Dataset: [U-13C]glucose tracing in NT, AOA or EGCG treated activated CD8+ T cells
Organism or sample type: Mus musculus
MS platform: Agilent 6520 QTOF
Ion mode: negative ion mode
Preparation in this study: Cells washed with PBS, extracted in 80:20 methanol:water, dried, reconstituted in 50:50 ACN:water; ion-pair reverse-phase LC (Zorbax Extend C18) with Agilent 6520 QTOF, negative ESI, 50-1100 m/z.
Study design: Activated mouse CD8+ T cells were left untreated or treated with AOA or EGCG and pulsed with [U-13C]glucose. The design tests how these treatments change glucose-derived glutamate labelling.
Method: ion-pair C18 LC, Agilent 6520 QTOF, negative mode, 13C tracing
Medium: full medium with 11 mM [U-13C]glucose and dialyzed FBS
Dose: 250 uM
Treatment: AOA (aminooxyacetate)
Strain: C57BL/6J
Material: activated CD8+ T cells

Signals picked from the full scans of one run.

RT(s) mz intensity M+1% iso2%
210 236.997 1.6e3 - -
210 196.021 1.4e3 - -
210 501.007 1.3e3 - -
211 276.998 3.6e3 - -
211 451.009 1.6e3 - -
211 127.003 1.5e3 - -
211 445.010 1.4e3 - -
211 351.003 2.1e3 - -
211 375.004 2.1e3 - -
211 345.001 1.6e3 - -
211 328.999 1.5e3 - -
211 217.006 1.3e3 - -
211 299.007 1.8e3 - -
211 311.005 1.4e3 - -
211 274.996 1.7e3 - -
211 397.000 1.6e3 - -
211 481.011 1.5e3 - -
212 359.002 2.5e3 - -
212 262.998 1.8e3 - -
212 401.009 1.7e3 - -
212 433.010 1.7e3 - -
212 207.001 1.5e3 - -
212 397.005 1.4e3 - -
212 409.002 1.4e3 - -
212 134.961 1.5e3 - -
212 175.004 1.3e3 - -
212 273.010 2.4e3 - -
212 236.997 1.8e3 - -
212 238.999 1.8e3 - -
212 417.013 1.8e3 - -
212 353.006 1.7e3 - -
212 151.001 1.3e3 - -
212 513.019 1.2e3 - -
212 241.006 3.0e3 - -
212 264.998 2.1e3 - -
213 101.018 3.2e3 - -
213 224.998 2.1e3 - -
213 283.005 2.1e3 - -
213 207.004 1.6e3 - -
213 477.015 1.3e3 - -
213 268.999 2.6e3 - -
213 339.002 2.4e3 - -
213 343.003 2.3e3 19 82
213 437.011 2.2e3 - -
213 305.007 2.1e3 - -
213 256.999 2.0e3 - -
213 331.002 1.8e3 - -
213 487.010 1.6e3 - -
213 291.006 3.4e3 - -
213 319.000 2.6e3 - -
213 317.003 2.6e3 - -
213 287.003 2.0e3 - -
213 369.004 1.9e3 - -
213 481.006 1.6e3 - -
213 315.004 1.6e3 - -
213 483.013 1.5e3 - -
213 499.010 1.4e3 - -
213 242.994 1.3e3 - -
213 231.000 1.9e3 - -
213 229.002 1.7e3 - -
213 255.006 1.5e3 - -
213 115.920 4.1e3 - -
213 327.002 2.1e3 - -
213 347.005 1.8e3 - -
213 467.013 1.6e3 - -
213 479.011 1.3e3 - -
213 102.027 1.2e3 - -
214 132.923 4.3e3 - -
214 341.003 2.7e3 - -
214 251.002 1.8e3 - -
214 134.963 1.8e3 - -
214 278.997 1.8e3 - -
214 212.998 1.7e3 - -
214 407.009 1.4e3 - -
214 501.013 1.4e3 - -
214 133.007 1.3e3 - -
214 259.001 3.8e3 - -
214 309.000 3.1e3 - -
214 355.010 2.6e3 - -
214 337.009 2.3e3 - -
214 393.006 2.2e3 - -
214 389.006 1.8e3 - -
214 135.971 1.2e3 - -
214 351.007 2.4e3 - -
214 301.003 2.4e3 - -
214 223.003 2.1e3 - -
214 371.008 1.5e3 - -
214 191.008 1.5e3 - -
214 461.011 1.4e3 - -
214 443.006 1.3e3 - -
214 533.011 1.3e3 - -
214 101.933 2.7e3 - -
214 321.005 2.3e3 - -
214 383.011 2.1e3 - -
214 365.010 1.7e3 - -
214 485.009 1.4e3 - -
215 281.006 2.0e3 - -
215 459.014 1.4e3 - -
215 335.005 2.0e3 - -
215 289.006 1.8e3 - -
215 397.006 1.8e3 - -
215 353.010 1.6e3 - -
215 202.998 2.4e3 - -
215 455.007 2.2e3 - -
215 363.012 2.0e3 - -
215 353.004 1.7e3 - -
215 487.010 1.6e3 - -
215 247.001 1.8e3 - -
215 238.995 1.7e3 - -
215 497.018 1.3e3 - -
216 251.001 1.9e3 - -
216 217.013 1.8e3 - -
216 220.999 1.8e3 - -
216 469.010 1.7e3 - -
216 439.011 1.7e3 - -
216 313.007 1.5e3 - -
216 168.997 1.3e3 - -
216 379.003 2.0e3 - -
216 180.995 1.9e3 - -
216 485.014 1.4e3 - -
216 131.034 1.3e3 - -
216 533.018 1.3e3 - -
216 192.998 1.7e3 - -
216 421.006 1.6e3 - -
216 271.006 1.5e3 - -
216 459.016 1.4e3 - -
216 145.924 1.4e3 - -
216 243.000 1.4e3 - -
216 580.993 1.3e3 - -
216 563.019 1.2e3 - -
217 467.011 1.6e3 - -
217 431.012 2.3e3 - -
217 325.001 2.2e3 - -
217 401.011 2.1e3 - -
217 289.009 2.1e3 - -
217 197.808 1.6e3 - -
217 519.016 1.5e3 - -
217 475.019 1.4e3 - -
217 541.023 1.3e3 - -
217 405.010 2.5e3 18 -
217 299.011 2.4e3 - -
217 423.005 2.2e3 - -
217 357.003 2.1e3 - -
217 353.011 1.6e3 - -
217 242.997 1.5e3 - -
217 465.016 1.5e3 - -
217 192.997 1.4e3 - -
217 293.003 1.4e3 - -
217 479.018 1.4e3 - -
218 331.010 2.0e3 - -
218 263.001 1.9e3 - -
218 433.014 1.8e3 - -
218 395.008 2.0e3 - -
218 429.008 1.8e3 - -
218 283.004 1.7e3 - -
218 377.007 1.7e3 - -
218 505.015 1.6e3 - -
218 477.017 1.5e3 - -
218 523.016 1.3e3 - -
218 173.011 1.9e3 - -
218 329.004 1.9e3 - -
218 223.009 1.8e3 - -
218 463.014 1.8e3 21 -
218 533.011 1.3e3 - -
218 225.001 2.0e3 - -
218 411.007 1.7e3 - -
218 487.016 1.7e3 - -
218 347.007 1.6e3 - -
218 263.006 1.5e3 - -
219 305.010 2.1e3 - -
219 369.007 2.0e3 - -
219 237.000 1.9e3 - -
219 182.994 1.9e3 - -
219 212.998 1.5e3 - -
219 503.012 1.4e3 - -
219 421.013 1.9e3 - -
219 274.999 1.8e3 - -
219 457.010 1.7e3 - -
219 569.019 1.3e3 - -
219 529.017 1.3e3 - -
219 387.012 2.2e3 26 -
219 281.009 2.0e3 - -
219 303.004 2.0e3 - -
219 419.012 2.0e3 - -
219 441.009 1.6e3 - -
219 238.998 1.6e3 - -
219 549.016 1.4e3 - -
219 509.016 1.4e3 - -
219 205.009 1.3e3 - -
219 195.810 1.3e3 - -
219 261.002 1.3e3 - -
219 217.013 1.9e3 - -
219 479.013 1.4e3 - -
220 333.008 2.0e3 - -
220 315.010 1.8e3 - -
220 451.015 1.8e3 - -
220 445.017 1.8e3 - -
220 325.006 1.6e3 - -
220 148.029 1.6e3 - -
220 497.020 1.4e3 - -
